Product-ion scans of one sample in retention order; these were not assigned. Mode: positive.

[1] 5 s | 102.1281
60.044:999 60.080:306

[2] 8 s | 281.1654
151.028:999 150.026:847 149.023:654 281.161:211 207.090:170 122.032:154 215.126:96 121.026:76 149.966:64 123.033:58 206.101:45 215.150:38 172.988:34 198.115:33 84.082:29 153.063:26 206.090:23 205.089:23

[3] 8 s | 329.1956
151.028:999 150.027:988 149.023:703 207.088:159 329.192:126 281.151:123 198.129:96 215.123:79 205.087:71 206.089:64 174.991:55 215.134:50 176.990:42 123.035:41 281.213:35 137.056:31 169.040:27 98.986:21

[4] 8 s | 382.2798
329.193:999 151.028:907 149.021:799 382.280:785 380.268:755 195.121:607 380.233:563 251.043:471 281.167:454 150.023:423 115.079:405 231.156:389 203.127:339 250.980:311 87.048:289 279.089:279 356.975:259 380.334:244 365.203:239 207.095:231 59.051:224 365.215:205 279.152:199 173.116:196 59.059:192 380.286:186 281.204:180 380.352:174 363.315:159 338.958:142 251.056:141 347.201:133 102.128:126 294.241:122 329.166:108 224.966:107

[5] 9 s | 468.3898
425.310:999 442.334:314 409.284:286 283.175:281 468.394:274 442.277:206 426.298:193 426.325:191 133.085:146 175.137:135 233.171:124 382.278:108 382.255:98 442.390:92 426.389:90 442.364:89 426.249:87 382.315:76 177.109:73 382.183:67 409.234:66 217.145:65 195.120:61 291.214:54 442.315:51 251.180:46 137.093:46 283.197:44 380.226:38 367.271:37 363.314:37 231.166:37 329.153:35 327.282:35 281.168:33 451.353:31

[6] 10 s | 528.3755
442.337:999 468.380:742 283.172:703 468.310:659 425.305:577 409.280:420 468.342:402 468.400:386 511.344:355 426.304:311 175.132:301 451.375:261 382.272:186 425.331:178 233.174:169 442.241:155 407.260:143 382.233:126 251.183:122 426.283:114 231.157:98 203.126:96 233.187:89 365.259:88 87.042:80 409.253:75 409.306:75 291.217:73 250.176:73 329.197:67 327.292:67 468.282:67 451.344:65 511.313:63 287.114:62 468.182:60

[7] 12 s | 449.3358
337.217:999 335.123:811 59.062:270 449.340:208 279.089:200 337.127:96 337.100:83 337.160:69 236.137:52 252.971:43 197.136:43 219.054:40 279.105:40 336.161:31 337.342:25 337.146:24 257.907:22 254.158:22 253.173:22 249.143:22 414.261:21

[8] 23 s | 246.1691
229.131:999 211.121:702 187.086:304 165.083:242 193.113:242 211.084:198 229.098:197 147.110:167 85.025:166 165.117:160 183.128:148 169.078:135 185.950:99 151.067:99 55.054:69 151.106:61 175.104:58 123.073:50 137.091:40 183.092:39 119.079:37 193.075:36 228.175:35 179.064:35 133.094:34 229.163:30 153.081:29 123.111:29 147.057:28 60.077:28 147.075:27 187.946:25 83.082:24 129.045:24 144.095:23 135.073:23

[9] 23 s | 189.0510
114.888:999 112.889:902 161.089:48 109.098:39

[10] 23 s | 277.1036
112.896:999 138.938:981 277.105:887 220.940:246 189.055:183 136.940:140 220.989:81 221.022:37 96.929:37 195.054:31 220.912:25

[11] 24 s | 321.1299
321.131:999 277.106:512 138.937:295 202.969:286 284.971:205 220.942:138 285.112:137 140.936:93 276.900:81 136.939:74 285.084:56 284.804:55 189.050:52 222.899:33 277.053:33 222.943:32 223.011:32 222.971:30 276.933:29 285.195:29 285.032:26 236.914:22 238.910:22 186.830:21 277.025:20 112.896:19 285.068:14 234.912:14 220.973:14 277.140:13 203.070:11 195.039:11 186.822:10 220.996:10

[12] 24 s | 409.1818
409.185:999 300.947:290 310.849:287 401.190:253 218.943:237 212.970:204 302.946:195 136.940:194 138.937:176 321.132:167 220.941:165 400.921:143 114.893:136 284.973:135 318.918:129 382.948:122 310.947:114 234.915:99 345.024:82 236.918:81 284.804:76 401.093:76 212.872:70 112.896:68 202.970:66 311.130:63 277.103:60 383.138:54 302.904:52 401.150:47 228.987:36 226.990:35 383.339:33 383.183:33 321.085:27 400.875:27

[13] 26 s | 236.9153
136.939:999 138.938:822 218.943:185 236.914:63 218.980:46

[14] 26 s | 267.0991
138.939:999 267.097:709 136.939:666 218.940:242 236.912:156 237.076:90 218.954:59 218.987:53 236.985:49 219.182:47 249.179:43 237.093:42 237.138:42 168.950:41 221.191:40 218.968:39 237.147:35 176.873:33 249.138:28 149.022:27 136.963:26 138.963:24 150.023:22

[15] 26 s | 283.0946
283.096:999 267.100:908 138.938:304 236.915:216 218.943:211 267.132:176 136.938:159 267.160:123 219.176:99 237.141:91 137.089:80 249.184:72 209.063:69 267.056:63 135.080:63 236.952:56 218.978:54 237.092:53 147.076:50 119.050:50 127.078:46 133.096:45 69.040:38 176.876:30 171.022:30 166.946:29 114.961:29 221.197:27 168.946:24 119.062:22 267.034:22 237.117:21 131.080:21 130.075:21 218.964:20 203.195:19

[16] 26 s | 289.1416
289.140:999 283.092:360 283.131:335 267.099:308 218.945:73 283.195:57 267.131:51 138.938:44 236.917:41 209.066:40 229.100:37 283.037:34 267.163:33 133.103:27 135.078:21 237.084:20 204.936:20 266.279:20 136.125:18 191.105:18 283.053:18 139.082:17 237.156:16 237.183:15 136.940:14 114.895:14 237.105:13 287.336:12 282.251:12 254.189:11 253.212:11 236.903:11 221.184:10 136.079:10 168.108:9 124.930:9

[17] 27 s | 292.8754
289.140:999 283.092:289 267.099:218 283.128:187 112.895:149 289.076:92 236.920:75 289.036:73 218.943:72 283.047:65 265.180:51 136.941:43 267.059:39 283.162:35 267.150:35 289.092:31 283.224:28 138.937:23 211.016:20

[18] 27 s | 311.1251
311.125:999 301.141:824 295.013:442 289.141:236 218.943:224 295.092:157 209.118:151 237.110:139 300.947:131 136.940:126 212.972:118 295.142:80 114.893:72 295.123:72 202.970:69 293.181:54 293.115:53 301.083:52 135.078:51 293.079:47 289.086:44 267.105:44 255.126:44 153.053:42 228.989:38 191.110:37 283.102:34 283.044:32 283.089:32 112.894:31 293.142:30 283.143:28 177.082:27 293.212:26 253.091:26 267.062:25

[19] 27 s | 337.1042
319.095:999 317.114:472 337.106:210 218.942:87 138.939:47 316.921:45 59.062:43 234.920:37 301.133:34 311.136:29 318.914:27 317.061:26 236.917:25 220.941:23 295.017:23 176.876:23

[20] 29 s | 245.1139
245.114:999 136.939:824 235.169:314 235.089:100 234.921:100 235.134:84 210.163:74 175.155:54 135.081:48 131.082:47 179.107:46 67.058:45 149.131:38 133.102:36 139.108:32 235.207:31 227.127:31 124.085:30 179.115:27 125.095:27 91.053:26 161.094:26 59.061:26 127.112:23 123.079:23 121.107:23 157.095:17

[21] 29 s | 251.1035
245.118:999 136.941:239 251.101:156 235.168:155 59.052:139 135.079:114 133.063:100 234.918:96 235.137:86 235.180:75 177.051:74 191.072:72 207.072:70 233.181:64 149.023:64 227.169:63 228.164:58 115.050:56 233.117:53 145.103:50 137.095:49 233.158:48 175.134:46 245.165:44 153.077:43 101.060:42 227.105:42 216.111:41 205.100:40 125.095:39 191.121:39 121.028:38 245.144:38 119.088:38 185.091:38 173.134:37

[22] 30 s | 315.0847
281.137:999 315.085:610 135.080:392 151.028:295 59.063:267 150.025:250 257.058:212 149.025:167 133.065:112 147.066:94 253.140:76 255.114:71 239.165:69 159.077:64 251.127:61 255.155:60 281.208:57 281.185:52 221.156:52 237.187:50 257.207:49 251.165:46 257.168:43 255.196:43 245.110:39 274.074:38 207.138:36 223.086:36 173.101:35 239.147:33 223.171:32 159.089:30 253.157:28 274.173:27 257.125:26 253.084:25

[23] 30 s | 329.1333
315.087:999 281.136:720 315.160:310 257.057:234 151.028:200 281.112:172 150.025:142 274.085:133 315.199:127 159.077:111 281.211:105 255.094:93 149.025:89 245.113:87 297.194:85 237.180:75 257.212:71 135.077:71 174.994:69 59.061:69 257.174:66 147.065:62 274.174:55 239.185:55 255.162:53 98.986:53 281.189:45 256.133:43 253.141:43 137.098:42 239.159:41 135.088:40 312.196:39 255.118:39 207.090:38 279.189:37

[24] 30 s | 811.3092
425.135:999 811.309:133 445.233:113 387.179:37

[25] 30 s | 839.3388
453.166:999 425.135:808 839.340:224 811.308:34

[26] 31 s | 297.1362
133.064:999 297.140:454 150.026:253 149.022:194 227.129:133 227.170:103 206.084:79 279.239:74 207.136:61 167.102:59 225.154:53 280.180:52 165.127:51 153.094:49 151.111:49 151.075:45 179.107:41 205.085:41 195.098:40 225.093:40 59.064:39 60.063:38 280.161:37 279.128:37 137.093:36 209.151:35 151.126:33 147.115:32 105.070:32 207.173:31 191.180:31 279.194:30 211.131:29 177.089:27 135.114:26 123.081:25

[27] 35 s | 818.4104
415.212:999 432.239:641 387.181:273 818.414:268 404.208:196 453.169:97 119.086:90 281.139:59 135.080:28 267.123:21

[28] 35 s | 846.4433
415.212:999 432.238:568 846.444:319 281.139:190 119.086:148 397.202:70 135.080:70 295.118:68 416.388:44 416.855:35 413.897:34 416.066:30 416.702:28

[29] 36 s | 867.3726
453.168:999 867.373:378 454.723:306 454.397:245 454.884:169 454.060:158 455.066:101 454.257:70 437.195:59 451.732:59

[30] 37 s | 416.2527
119.086:999 120.089:735 135.081:122 136.084:79 282.143:50 318.302:39 397.204:35 133.065:35 398.204:30 281.139:28 91.055:27 296.121:25 107.085:24 117.070:24 134.069:22

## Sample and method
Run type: pooled QC
Project: Metabolomics Workbench ST000682 - GNPS - Retinal tissue knockout to study efflux of cholesterol (AGCA1/G1 double KO - TY and LysM cre) - part II
Keywords: Metabolomics Workbench, ST000682, MS analysis
MassIVE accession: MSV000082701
